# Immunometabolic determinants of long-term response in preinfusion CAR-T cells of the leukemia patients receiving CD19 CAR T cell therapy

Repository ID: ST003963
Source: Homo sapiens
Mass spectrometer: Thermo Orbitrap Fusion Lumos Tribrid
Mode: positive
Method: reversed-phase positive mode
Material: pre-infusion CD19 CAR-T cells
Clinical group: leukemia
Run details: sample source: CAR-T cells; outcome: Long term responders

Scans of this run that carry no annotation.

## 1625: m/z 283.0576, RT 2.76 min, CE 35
```
56.9648 = 0.144
113.9942 = 0.140
132.0049 = 0.120
159.9997 = 0.148
161.0060 = 0.159
177.0042 = 0.070
178.0105 = 0.281
179.0168 = 1.000
196.0211 = 0.069
196.9326 = 0.046
197.0273 = 0.380
266.9995 = 0.051
268.9788 = 0.582
283.0580 = 0.081
```

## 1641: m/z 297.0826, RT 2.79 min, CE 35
```
73.0467 = 0.301
91.0573 = 0.276
225.0434 = 0.281
227.0226 = 0.065
229.0020 = 0.054
265.0202 = 0.113
266.9996 = 0.854
281.0515 = 0.383
283.0309 = 1.000
```

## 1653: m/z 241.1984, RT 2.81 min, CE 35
```
75.0261 = 0.680
93.0366 = 1.000
115.0574 = 0.063
213.1675 = 0.067
222.9842 = 0.042
225.0436 = 0.093
241.1988 = 0.360
```

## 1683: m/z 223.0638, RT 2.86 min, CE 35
```
73.0468 = 0.124
75.0261 = 0.063
91.0575 = 0.125
93.0368 = 0.041
95.0855 = 0.052
151.0243 = 0.047
191.0012 = 0.077
192.9980 = 0.066
207.0324 = 0.122
209.0119 = 1.000
211.0088 = 0.803
```

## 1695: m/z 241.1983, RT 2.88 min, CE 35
```
75.0260 = 0.864
93.0365 = 1.000
115.0573 = 0.094
213.1673 = 0.074
225.0432 = 0.114
241.1986 = 0.416
```

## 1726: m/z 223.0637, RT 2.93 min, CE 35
```
73.0467 = 0.107
75.0261 = 0.044
91.0573 = 0.099
93.0366 = 0.057
169.0350 = 0.044
191.0012 = 0.045
192.9983 = 0.050
207.0323 = 0.130
209.0119 = 1.000
211.0089 = 0.722
212.9881 = 0.040
```

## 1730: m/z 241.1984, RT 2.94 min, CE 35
```
75.0260 = 0.811
93.0366 = 1.000
115.0573 = 0.079
213.1674 = 0.066
225.0434 = 0.107
241.1987 = 0.385
```

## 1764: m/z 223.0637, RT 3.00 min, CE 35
```
73.0466 = 0.121
91.0572 = 0.083
93.0365 = 0.059
191.0009 = 0.068
192.9980 = 0.054
207.0320 = 0.096
209.0116 = 1.000
211.0085 = 0.737
```

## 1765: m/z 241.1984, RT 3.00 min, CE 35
```
75.0260 = 0.685
93.0366 = 1.000
115.0573 = 0.078
213.1672 = 0.076
225.0434 = 0.074
241.1987 = 0.366
```

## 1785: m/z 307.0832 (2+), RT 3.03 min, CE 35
```
76.0393 = 0.104
84.0443 = 0.951
130.0499 = 1.000
131.0452 = 0.116
162.0220 = 0.119
177.0331 = 0.286
179.0487 = 0.187
185.0382 = 0.096
231.0439 = 0.390
235.0210 = 0.161
243.0440 = 0.149
257.0771 = 0.125
275.5675 = 0.082
355.0750 = 0.290
```

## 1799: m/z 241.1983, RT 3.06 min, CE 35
```
75.0260 = 0.725
81.0698 = 0.041
93.0365 = 1.000
115.0573 = 0.088
213.1673 = 0.075
225.0436 = 0.089
241.1987 = 0.392
```

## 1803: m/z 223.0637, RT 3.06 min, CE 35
```
73.0468 = 0.109
91.0573 = 0.095
114.9483 = 0.042
137.9644 = 0.047
155.9752 = 0.062
192.0013 = 0.056
208.0326 = 0.109
209.0119 = 0.134
210.0122 = 1.000
211.9915 = 0.051
```

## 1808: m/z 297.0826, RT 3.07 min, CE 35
```
73.0467 = 0.320
91.0573 = 0.237
225.0433 = 0.257
227.0225 = 0.048
229.0018 = 0.050
265.0202 = 0.248
266.9995 = 0.815
281.0515 = 1.000
283.0308 = 0.904
```

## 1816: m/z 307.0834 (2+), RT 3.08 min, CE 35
```
76.0392 = 0.131
84.0443 = 0.905
130.0498 = 1.000
131.0451 = 0.125
162.0219 = 0.121
177.0331 = 0.276
179.0488 = 0.151
199.0715 = 0.076
231.0438 = 0.440
235.0209 = 0.209
243.0436 = 0.113
257.0771 = 0.133
275.5679 = 0.077
355.0748 = 0.308
```

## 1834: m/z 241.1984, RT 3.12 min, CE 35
```
75.0261 = 0.741
93.0367 = 1.000
115.0574 = 0.071
213.1676 = 0.075
225.0435 = 0.080
241.1990 = 0.359
```

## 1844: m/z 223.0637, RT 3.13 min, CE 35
```
73.0468 = 0.127
75.0260 = 0.046
91.0574 = 0.091
93.0367 = 0.058
151.0242 = 0.053
191.0013 = 0.051
192.9981 = 0.062
207.0323 = 0.083
209.0119 = 1.000
211.0088 = 0.686
```

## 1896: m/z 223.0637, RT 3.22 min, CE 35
```
73.0468 = 0.133
75.0262 = 0.044
91.0574 = 0.093
93.0366 = 0.065
151.0245 = 0.046
191.0013 = 0.082
192.9984 = 0.051
207.0325 = 0.128
209.0120 = 1.000
211.0089 = 0.769
```

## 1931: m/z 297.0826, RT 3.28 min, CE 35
```
73.0467 = 0.298
91.0573 = 0.225
209.0118 = 0.041
225.0433 = 0.239
227.0224 = 0.045
229.0018 = 0.047
265.0202 = 0.204
266.9995 = 0.813
281.0515 = 1.000
283.0308 = 0.789
```

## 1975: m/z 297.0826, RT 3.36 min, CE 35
```
73.0467 = 0.248
91.0572 = 0.245
225.0432 = 0.266
227.0224 = 0.054
229.0018 = 0.052
265.0200 = 0.109
266.9995 = 0.800
281.0514 = 0.378
283.0308 = 1.000
```

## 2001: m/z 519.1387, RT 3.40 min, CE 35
```
73.0466 = 0.163
91.0572 = 0.115
149.0449 = 0.346
167.0553 = 0.278
221.0841 = 0.052
223.0640 = 0.068
225.0433 = 0.065
239.0952 = 0.074
281.0514 = 0.379
283.0308 = 0.123
299.0622 = 1.000
344.9769 = 0.231
359.0290 = 0.123
415.0374 = 0.248
```

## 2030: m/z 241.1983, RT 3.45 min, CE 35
```
75.0260 = 0.782
93.0366 = 1.000
115.0573 = 0.089
169.9330 = 0.052
213.1674 = 0.077
225.0435 = 0.081
241.1988 = 0.406
```

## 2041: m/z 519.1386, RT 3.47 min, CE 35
```
73.0466 = 0.126
91.0572 = 0.099
149.0449 = 0.335
167.0554 = 0.202
221.0843 = 0.053
223.0640 = 0.051
225.0429 = 0.080
239.0953 = 0.049
281.0514 = 0.293
283.0309 = 0.093
299.0622 = 1.000
344.9770 = 0.266
359.0289 = 0.112
415.0373 = 0.195
```

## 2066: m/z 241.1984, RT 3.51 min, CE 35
```
75.0260 = 0.788
93.0366 = 1.000
115.0573 = 0.095
213.1673 = 0.084
225.0434 = 0.123
241.1987 = 0.398
```

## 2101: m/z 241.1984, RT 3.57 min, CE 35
```
75.0260 = 0.790
93.0365 = 1.000
115.0572 = 0.081
213.1674 = 0.076
225.0434 = 0.122
227.0230 = 0.042
241.1987 = 0.457
```

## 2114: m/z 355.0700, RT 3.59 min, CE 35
```
73.0467 = 0.671
74.0462 = 0.112
74.0500 = 0.068
91.0572 = 0.932
92.0568 = 0.185
92.0605 = 0.116
267.9996 = 0.040
268.9788 = 0.157
269.9789 = 0.319
285.0102 = 0.435
286.0104 = 1.000
304.0213 = 0.058
```

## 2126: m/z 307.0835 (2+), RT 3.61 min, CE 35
```
76.0393 = 0.115
84.0443 = 0.980
130.0498 = 1.000
131.0451 = 0.136
149.6220 = 0.089
162.0219 = 0.137
177.0331 = 0.328
179.0487 = 0.159
185.0382 = 0.093
231.0438 = 0.381
235.0210 = 0.240
243.0440 = 0.133
257.0770 = 0.110
355.0749 = 0.321
```

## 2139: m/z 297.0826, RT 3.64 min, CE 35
```
73.0468 = 0.257
91.0575 = 0.274
225.0433 = 0.267
227.0225 = 0.064
229.0017 = 0.054
265.0201 = 0.092
266.9994 = 0.803
281.0513 = 0.339
283.0308 = 1.000
```

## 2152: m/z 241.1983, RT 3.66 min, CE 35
```
75.0260 = 0.787
93.0366 = 1.000
115.0574 = 0.068
169.9332 = 0.041
213.1670 = 0.075
225.0434 = 0.116
241.1988 = 0.375
```

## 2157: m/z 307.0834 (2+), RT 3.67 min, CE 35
```
76.0393 = 0.127
84.0444 = 0.925
130.0500 = 1.000
131.0452 = 0.106
162.0221 = 0.099
177.0332 = 0.278
179.0490 = 0.172
185.0384 = 0.111
231.0440 = 0.484
235.0211 = 0.161
243.0441 = 0.146
257.0776 = 0.133
275.5682 = 0.115
355.0752 = 0.328
```

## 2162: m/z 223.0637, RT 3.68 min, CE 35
```
73.0467 = 0.146
75.0259 = 0.050
75.0436 = 0.041
91.0573 = 0.092
93.0366 = 0.061
151.0243 = 0.042
191.0011 = 0.086
192.9980 = 0.056
207.0321 = 0.143
209.0117 = 1.000
211.0087 = 0.820
```

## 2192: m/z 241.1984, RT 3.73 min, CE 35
```
75.0259 = 0.818
93.0365 = 1.000
115.0573 = 0.088
169.9326 = 0.044
213.1671 = 0.067
225.0433 = 0.094
241.1987 = 0.464
```

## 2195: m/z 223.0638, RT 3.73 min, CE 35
```
73.0467 = 0.224
75.0261 = 0.061
91.0573 = 0.220
93.0365 = 0.082
93.0542 = 0.056
95.0853 = 0.040
169.0346 = 0.096
171.0320 = 0.044
196.9325 = 0.042
196.9753 = 0.041
207.0320 = 0.153
209.0118 = 1.000
211.0089 = 0.910
214.9858 = 0.071
```

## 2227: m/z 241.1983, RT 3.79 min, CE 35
```
75.0260 = 0.736
93.0366 = 1.000
115.0573 = 0.088
213.1671 = 0.064
225.0433 = 0.083
241.1987 = 0.392
```

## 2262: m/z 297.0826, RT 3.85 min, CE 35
```
73.0468 = 0.277
91.0573 = 0.245
225.0434 = 0.279
227.0227 = 0.063
229.0020 = 0.046
265.0203 = 0.113
266.9997 = 0.803
281.0516 = 0.441
283.0311 = 1.000
```

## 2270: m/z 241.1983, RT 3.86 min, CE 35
```
75.0260 = 0.722
93.0365 = 1.000
115.0573 = 0.087
169.9326 = 0.045
213.1673 = 0.061
225.0434 = 0.101
241.1986 = 0.426
```

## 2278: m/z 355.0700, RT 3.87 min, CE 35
```
73.0467 = 0.651
74.0462 = 0.112
74.0500 = 0.081
91.0572 = 0.986
92.0568 = 0.196
92.0605 = 0.126
268.9786 = 0.154
269.9787 = 0.310
285.0099 = 0.373
286.0102 = 1.000
304.0212 = 0.058
```

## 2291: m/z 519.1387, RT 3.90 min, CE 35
```
73.0466 = 0.118
91.0572 = 0.102
149.0448 = 0.212
167.0553 = 0.267
225.0432 = 0.050
239.0953 = 0.066
281.0514 = 0.135
283.0305 = 0.113
299.0621 = 1.000
344.9769 = 0.221
359.0289 = 0.105
415.0373 = 0.187
503.1074 = 0.062
```

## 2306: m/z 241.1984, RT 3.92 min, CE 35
```
75.0260 = 0.743
93.0366 = 1.000
115.0574 = 0.065
169.9329 = 0.068
213.1672 = 0.068
225.0433 = 0.111
241.1988 = 0.405
```

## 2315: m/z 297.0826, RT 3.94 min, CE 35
```
73.0468 = 0.351
91.0574 = 0.292
225.0434 = 0.295
227.0227 = 0.070
229.0019 = 0.053
265.0202 = 0.135
266.9996 = 0.914
281.0515 = 0.475
283.0309 = 1.000
```

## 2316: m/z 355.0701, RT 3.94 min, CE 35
```
73.0468 = 0.816
74.0463 = 0.145
74.0501 = 0.087
91.0574 = 0.767
92.0569 = 0.149
92.0606 = 0.083
268.0000 = 0.051
268.9791 = 0.130
269.9792 = 0.297
285.0104 = 0.380
286.0107 = 1.000
```

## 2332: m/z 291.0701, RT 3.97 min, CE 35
```
159.0277 = 1.000
291.0705 = 0.104
```

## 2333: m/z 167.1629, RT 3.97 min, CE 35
```
61.0918 = 0.043
65.0868 = 0.047
81.1149 = 0.023
109.1100 = 0.065
121.1577 = 0.510
126.1366 = 0.092
149.0451 = 0.036
149.1528 = 0.040
150.1367 = 0.037
151.0244 = 0.043
167.1633 = 1.000
```

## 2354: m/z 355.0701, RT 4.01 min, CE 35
```
73.0467 = 0.880
74.0462 = 0.149
74.0501 = 0.093
91.0572 = 0.894
92.0568 = 0.168
92.0605 = 0.099
267.9994 = 0.057
268.9784 = 0.150
269.9784 = 0.299
285.0097 = 0.395
286.0100 = 1.000
304.0199 = 0.041
```

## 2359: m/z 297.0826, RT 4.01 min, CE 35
```
73.0467 = 0.247
91.0573 = 0.253
225.0433 = 0.198
227.0229 = 0.048
229.0018 = 0.048
265.0197 = 0.097
266.9994 = 0.772
281.0515 = 0.360
283.0308 = 1.000
```

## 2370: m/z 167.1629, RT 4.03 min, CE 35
```
56.9647 = 0.029
61.0918 = 0.035
65.0868 = 0.042
84.9597 = 0.299
102.9703 = 0.049
109.1099 = 0.056
121.0842 = 0.116
121.1576 = 0.502
126.1366 = 0.104
149.0451 = 0.064
149.1527 = 0.039
150.1367 = 0.032
151.0244 = 0.070
167.1632 = 1.000
```

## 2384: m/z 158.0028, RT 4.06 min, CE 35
```
60.9864 = 0.066
78.9970 = 0.575
97.0076 = 1.000
106.9920 = 0.528
112.0757 = 0.098
125.0026 = 0.360
```

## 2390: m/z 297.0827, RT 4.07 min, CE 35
```
73.0465 = 0.333
91.0571 = 0.294
209.0116 = 0.054
225.0430 = 0.260
227.0210 = 0.054
229.0019 = 0.078
265.0200 = 0.206
266.9994 = 0.881
281.0515 = 1.000
283.0307 = 0.854
```

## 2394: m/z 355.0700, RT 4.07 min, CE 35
```
61.0104 = 0.043
73.0468 = 0.713
74.0463 = 0.138
74.0502 = 0.098
75.0260 = 0.045
91.0574 = 1.000
92.0569 = 0.194
92.0606 = 0.127
267.9990 = 0.048
268.9784 = 0.196
269.9789 = 0.321
285.0098 = 0.390
286.0101 = 0.980
304.0201 = 0.063
```

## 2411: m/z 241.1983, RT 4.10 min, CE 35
```
75.0260 = 0.731
93.0365 = 1.000
115.0572 = 0.076
213.1673 = 0.058
241.1986 = 0.462
```

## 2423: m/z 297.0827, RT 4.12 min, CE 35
```
73.0468 = 0.226
91.0574 = 0.251
225.0435 = 0.235
227.0227 = 0.045
265.0203 = 0.239
266.9998 = 0.709
281.0518 = 1.000
283.0311 = 0.710
```

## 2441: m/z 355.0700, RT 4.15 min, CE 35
```
73.0466 = 0.689
74.0463 = 0.102
74.0500 = 0.078
84.1147 = 0.048
91.0572 = 1.000
92.0569 = 0.108
92.0606 = 0.090
100.9744 = 0.047
188.0130 = 0.052
267.0008 = 0.057
268.9784 = 0.146
269.9788 = 0.305
285.0097 = 0.407
286.0100 = 0.896
```

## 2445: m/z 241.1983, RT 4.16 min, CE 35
```
75.0260 = 0.693
93.0366 = 1.000
115.0574 = 0.077
213.1672 = 0.075
241.1987 = 0.367
```

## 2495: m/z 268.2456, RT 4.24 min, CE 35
```
59.0311 = 0.261
61.0104 = 0.150
73.0468 = 0.243
75.0260 = 0.219
77.0417 = 0.308
79.0209 = 0.100
91.0573 = 0.326
93.0366 = 0.341
105.0730 = 0.145
119.0888 = 0.079
133.1043 = 0.071
136.0618 = 1.000
227.2194 = 0.097
245.2301 = 0.247
```

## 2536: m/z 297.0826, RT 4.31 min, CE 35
```
59.9568 = 0.044
62.9458 = 0.041
73.0467 = 0.290
91.0572 = 0.246
97.8901 = 0.048
108.0408 = 0.049
109.1366 = 0.047
134.9039 = 0.044
225.0434 = 0.182
265.0195 = 0.142
266.9994 = 0.736
281.0514 = 1.000
283.0307 = 0.916
```

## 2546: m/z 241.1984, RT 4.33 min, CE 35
```
75.0260 = 0.746
93.0365 = 1.000
115.0573 = 0.099
213.1672 = 0.071
241.1987 = 0.386
```

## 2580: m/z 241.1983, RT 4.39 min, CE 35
```
75.0260 = 0.834
93.0366 = 1.000
115.0573 = 0.104
213.1671 = 0.074
241.1987 = 0.468
```

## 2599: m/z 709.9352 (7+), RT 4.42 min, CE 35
```
655.7498 = 0.086
655.9504 = 0.090
661.3484 = 0.089
661.5490 = 0.090
707.3680 = 0.099
707.5117 = 0.124
707.6536 = 0.105
709.9410 = 1.000
810.4179 = 0.150
810.5850 = 0.164
810.7521 = 0.178
810.9188 = 0.136
830.9077 = 0.128
831.4092 = 0.118
```

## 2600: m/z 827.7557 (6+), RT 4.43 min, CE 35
```
213.0875 = 0.071
226.1193 = 0.123
240.1351 = 0.094
244.1299 = 0.071
773.8994 = 0.093
774.1503 = 0.099
825.0953 = 0.065
825.2603 = 0.093
827.7659 = 1.000
830.9062 = 0.147
831.4067 = 0.132
831.9092 = 0.065
935.9777 = 0.074
936.4799 = 0.072
```

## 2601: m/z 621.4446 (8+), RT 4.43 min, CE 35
```
618.9460 = 0.230
619.0707 = 0.498
619.1959 = 0.448
619.3204 = 0.312
619.4460 = 0.317
621.4465 = 0.234
655.7507 = 0.180
655.9509 = 0.173
694.7891 = 0.625
694.9318 = 1.000
695.0746 = 0.761
695.2177 = 0.552
695.3605 = 0.578
695.5039 = 0.176
```

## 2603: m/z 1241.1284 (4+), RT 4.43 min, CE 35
```
213.0875 = 0.108
226.1193 = 0.214
244.1299 = 0.101
1101.5757 = 0.082
1237.1339 = 0.090
1237.3850 = 0.098
1241.1383 = 1.000
1465.7794 = 0.075
1530.7875 = 0.141
1531.1224 = 0.198
1531.4574 = 0.152
1531.7903 = 0.075
1660.8074 = 0.096
1661.8097 = 0.076
```

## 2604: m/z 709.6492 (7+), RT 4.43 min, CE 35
```
655.7480 = 0.430
661.3472 = 0.401
661.5477 = 0.540
707.3644 = 0.522
707.5073 = 0.661
707.6505 = 0.574
709.6521 = 0.467
810.4160 = 0.547
810.5833 = 0.872
810.7508 = 1.000
810.9176 = 0.884
811.0849 = 0.455
830.9061 = 0.580
831.4075 = 0.654
```

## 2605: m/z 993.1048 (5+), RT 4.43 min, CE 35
```
213.0875 = 0.127
226.1193 = 0.220
240.1350 = 0.108
244.1299 = 0.110
544.2095 = 0.076
972.5054 = 0.089
989.7111 = 0.072
989.9108 = 0.112
990.1113 = 0.088
990.3050 = 0.108
990.5139 = 0.111
993.1155 = 1.000
1148.5931 = 0.130
1148.8428 = 0.084
```

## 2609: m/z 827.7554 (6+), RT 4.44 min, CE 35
```
178.2854 = 0.165
213.0867 = 0.074
226.1186 = 0.099
240.1343 = 0.067
773.8976 = 0.098
774.3979 = 0.053
810.7566 = 0.052
819.4283 = 0.060
825.2532 = 0.071
827.7571 = 1.000
830.9061 = 0.124
831.4094 = 0.074
935.9753 = 0.063
1005.4446 = 0.052
```

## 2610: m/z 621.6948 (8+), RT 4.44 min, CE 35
```
178.2864 = 0.300
618.9420 = 0.431
619.0695 = 0.264
619.1945 = 0.342
619.3188 = 0.825
619.4446 = 0.286
655.7487 = 0.249
694.6436 = 0.391
694.7865 = 0.880
694.9297 = 0.795
695.0724 = 1.000
695.2162 = 0.823
695.3591 = 0.569
695.5024 = 0.292
```

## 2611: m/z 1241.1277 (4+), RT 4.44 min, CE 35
```
213.0875 = 0.044
226.1192 = 0.095
244.1298 = 0.054
1236.8831 = 0.053
1237.1343 = 0.056
1237.3823 = 0.050
1241.1360 = 1.000
1465.7780 = 0.037
1530.4531 = 0.037
1530.7866 = 0.109
1531.1229 = 0.105
1531.4567 = 0.060
1660.8101 = 0.066
1661.8103 = 0.040
```

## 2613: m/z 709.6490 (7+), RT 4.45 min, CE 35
```
655.9481 = 0.438
656.1494 = 0.538
661.7486 = 0.546
707.5063 = 0.855
707.6498 = 0.576
707.7931 = 0.670
707.9351 = 0.402
810.5826 = 0.655
810.7504 = 0.755
810.9171 = 1.000
811.0852 = 0.528
830.9054 = 0.563
831.4083 = 0.565
831.9097 = 0.398
```

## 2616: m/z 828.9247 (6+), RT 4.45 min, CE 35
```
178.2818 = 0.304
178.2930 = 0.075
213.0870 = 0.067
226.1186 = 0.162
240.1347 = 0.102
244.1294 = 0.068
774.1453 = 0.096
774.4000 = 0.089
810.7509 = 0.106
825.2556 = 0.072
825.4213 = 0.088
828.9265 = 1.000
831.4095 = 0.155
1005.4458 = 0.078
```

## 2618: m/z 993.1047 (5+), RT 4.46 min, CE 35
```
213.0877 = 0.055
226.1196 = 0.110
240.1354 = 0.049
244.1301 = 0.052
972.5084 = 0.037
984.3088 = 0.041
989.7122 = 0.060
989.9097 = 0.052
990.1097 = 0.049
993.1132 = 1.000
1148.3479 = 0.045
1148.5964 = 0.071
1148.8463 = 0.064
1465.7843 = 0.041
```

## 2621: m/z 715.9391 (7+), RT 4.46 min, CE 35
```
669.5516 = 0.064
669.7537 = 0.086
713.0798 = 0.067
713.2218 = 0.083
713.3669 = 0.097
713.5101 = 0.083
713.6516 = 0.063
715.9398 = 1.000
817.2534 = 0.104
817.4202 = 0.123
817.5883 = 0.132
817.7552 = 0.100
830.9062 = 0.118
831.4073 = 0.086
```

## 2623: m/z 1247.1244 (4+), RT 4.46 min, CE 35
```
213.0876 = 0.017
226.1194 = 0.036
244.1301 = 0.025
1101.5795 = 0.015
1221.1273 = 0.027
1242.8815 = 0.033
1243.1349 = 0.015
1243.3821 = 0.017
1247.1327 = 1.000
1538.1150 = 0.024
1538.4581 = 0.050
1538.7897 = 0.038
1682.7924 = 0.024
1683.7924 = 0.017
```

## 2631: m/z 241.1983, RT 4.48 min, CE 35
```
75.0260 = 0.845
93.0366 = 1.000
115.0574 = 0.083
213.1671 = 0.056
223.0502 = 0.045
241.1987 = 0.461
```

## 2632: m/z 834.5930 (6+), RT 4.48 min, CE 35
```
178.2888 = 0.152
213.0864 = 0.120
217.0815 = 0.104
226.1185 = 0.194
355.1606 = 0.096
784.1555 = 0.128
827.2578 = 0.117
829.4243 = 0.099
829.5876 = 0.118
832.4234 = 0.113
834.5924 = 1.000
841.9519 = 0.094
920.8156 = 0.095
936.4761 = 0.109
```

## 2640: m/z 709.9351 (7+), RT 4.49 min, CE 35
```
655.7497 = 0.114
655.9500 = 0.079
661.3493 = 0.077
707.2221 = 0.075
707.3647 = 0.106
707.5087 = 0.119
709.9384 = 1.000
810.4183 = 0.135
810.5860 = 0.123
810.7524 = 0.176
810.9195 = 0.137
811.0867 = 0.092
830.9085 = 0.132
831.4095 = 0.126
```

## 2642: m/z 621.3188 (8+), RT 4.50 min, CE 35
```
178.2872 = 0.278
618.9431 = 0.524
619.0684 = 0.284
619.1932 = 0.416
619.3186 = 0.644
619.4445 = 0.205
621.3202 = 0.425
655.9483 = 0.256
694.6439 = 0.254
694.7858 = 0.946
694.9296 = 0.920
695.0724 = 0.835
695.2157 = 1.000
695.3586 = 0.335
```

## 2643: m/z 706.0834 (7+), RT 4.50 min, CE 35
```
569.2584 = 0.048
706.0872 = 1.000
774.0198 = 0.041
774.2205 = 0.035
774.4218 = 0.031
788.2274 = 0.061
788.4276 = 0.076
788.6281 = 0.052
788.8290 = 0.032
886.3634 = 0.078
887.3658 = 0.033
887.9651 = 0.069
888.4661 = 0.068
888.9683 = 0.045
```

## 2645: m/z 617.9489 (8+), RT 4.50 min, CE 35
```
569.2584 = 0.224
617.9506 = 1.000
657.0241 = 0.174
675.8729 = 0.131
676.0390 = 0.151
689.7922 = 0.327
689.9357 = 0.350
690.0787 = 0.270
690.2219 = 0.312
706.8828 = 0.147
707.0496 = 0.176
707.2160 = 0.123
707.3837 = 0.169
887.9662 = 0.118
```

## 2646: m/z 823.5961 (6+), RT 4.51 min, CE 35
```
178.2864 = 0.038
213.0871 = 0.024
226.1190 = 0.044
244.1296 = 0.029
820.7626 = 0.024
823.5978 = 1.000
886.3627 = 0.042
887.9649 = 0.060
888.4653 = 0.048
888.9675 = 0.030
985.0309 = 0.033
985.2817 = 0.030
985.5330 = 0.041
1105.5499 = 0.025
```

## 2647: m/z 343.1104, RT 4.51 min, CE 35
```
146.0392 = 0.257
164.0497 = 0.127
173.0217 = 0.126
191.0325 = 0.609
209.0431 = 1.000
227.0538 = 0.169
343.1107 = 0.341
```

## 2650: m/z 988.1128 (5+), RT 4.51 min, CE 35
```
178.2859 = 0.036
213.0872 = 0.025
226.1190 = 0.060
244.1297 = 0.031
984.5172 = 0.023
984.7179 = 0.024
984.9164 = 0.024
988.1191 = 1.000
1145.3546 = 0.023
1145.6039 = 0.052
1145.8544 = 0.057
1146.1049 = 0.056
1146.3560 = 0.033
1146.6060 = 0.023
```

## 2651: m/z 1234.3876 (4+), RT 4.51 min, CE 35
```
178.2883 = 0.111
213.0878 = 0.080
226.1196 = 0.225
244.1303 = 0.129
1230.3993 = 0.104
1234.3998 = 1.000
1521.4733 = 0.081
1521.8055 = 0.108
1527.1406 = 0.237
1527.4758 = 0.346
1527.8107 = 0.344
1528.1423 = 0.164
1774.9352 = 0.123
1775.9406 = 0.110
```

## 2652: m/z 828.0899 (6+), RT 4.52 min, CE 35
```
178.2834 = 0.112
213.0870 = 0.026
226.1185 = 0.042
240.1340 = 0.027
773.9002 = 0.034
774.1498 = 0.031
820.7546 = 0.034
825.5867 = 0.031
826.4342 = 0.028
828.0903 = 1.000
830.9055 = 0.045
831.4093 = 0.045
907.8060 = 0.032
936.4791 = 0.030
```

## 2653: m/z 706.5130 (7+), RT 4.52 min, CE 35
```
569.2578 = 0.083
706.5127 = 1.000
774.2190 = 0.068
774.4213 = 0.062
774.6207 = 0.057
788.2275 = 0.072
788.4263 = 0.103
788.6277 = 0.085
788.8289 = 0.056
886.3637 = 0.123
887.3669 = 0.062
887.9643 = 0.111
888.4667 = 0.116
888.9674 = 0.065
```

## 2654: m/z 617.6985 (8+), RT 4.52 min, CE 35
```
569.2585 = 0.484
617.7008 = 1.000
657.0246 = 0.308
657.1913 = 0.256
657.5259 = 0.254
689.6494 = 0.260
689.7923 = 0.550
689.9361 = 0.521
690.0793 = 0.522
690.2224 = 0.522
706.8826 = 0.351
707.0502 = 0.251
707.2166 = 0.319
707.3844 = 0.209
```

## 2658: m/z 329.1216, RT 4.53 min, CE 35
```
98.9842 = 1.000
166.0557 = 0.044
174.9922 = 0.107
195.0541 = 0.083
195.0631 = 0.044
213.0644 = 0.057
221.1247 = 0.190
239.1354 = 0.495
248.1071 = 0.099
266.1181 = 0.920
284.1285 = 0.571
311.1116 = 0.057
329.1222 = 0.250
```

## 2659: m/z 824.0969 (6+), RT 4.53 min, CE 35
```
213.0872 = 0.054
226.1187 = 0.102
244.1295 = 0.066
530.1926 = 0.049
824.0983 = 1.000
886.3630 = 0.110
887.9646 = 0.121
888.4651 = 0.129
888.9685 = 0.079
967.2720 = 0.050
967.7722 = 0.052
985.0340 = 0.050
985.2811 = 0.099
985.5291 = 0.056
```

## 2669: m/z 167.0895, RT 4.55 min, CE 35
```
84.9597 = 0.209
104.0576 = 0.202
121.0842 = 1.000
```

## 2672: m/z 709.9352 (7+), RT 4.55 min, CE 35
```
178.2797 = 0.141
655.9487 = 0.105
661.5471 = 0.103
661.7475 = 0.104
707.3617 = 0.114
707.6491 = 0.129
709.9354 = 1.000
773.8977 = 0.094
810.4150 = 0.128
810.5817 = 0.167
810.7557 = 0.103
810.9197 = 0.096
830.9058 = 0.128
831.4067 = 0.140
```

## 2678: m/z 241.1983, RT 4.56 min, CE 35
```
75.0260 = 0.768
93.0365 = 1.000
115.0572 = 0.092
213.1671 = 0.085
241.1986 = 0.376
```

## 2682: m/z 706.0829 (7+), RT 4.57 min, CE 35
```
178.2795 = 0.063
178.2896 = 0.070
569.2566 = 0.056
697.9374 = 0.039
703.7979 = 0.048
706.0841 = 1.000
788.0244 = 0.044
788.2270 = 0.049
788.4261 = 0.105
788.6281 = 0.053
886.3629 = 0.097
887.9626 = 0.065
888.4656 = 0.061
888.9690 = 0.045
```

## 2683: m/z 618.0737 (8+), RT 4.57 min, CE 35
```
569.2584 = 0.121
618.0739 = 1.000
657.1893 = 0.128
675.8719 = 0.146
676.0348 = 0.119
689.9332 = 0.406
690.0779 = 0.174
690.2217 = 0.138
690.3623 = 0.159
697.5427 = 0.194
706.8807 = 0.215
707.0460 = 0.173
707.2144 = 0.125
788.2245 = 0.120
```

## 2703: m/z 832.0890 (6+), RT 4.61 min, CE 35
```
178.2832 = 0.039
226.1189 = 0.054
240.1351 = 0.028
244.1299 = 0.028
775.6404 = 0.029
814.5837 = 0.032
820.0864 = 0.023
829.2552 = 0.071
829.4160 = 0.028
829.5812 = 0.030
832.0909 = 1.000
915.4771 = 0.033
928.4760 = 0.022
936.4750 = 0.030
```
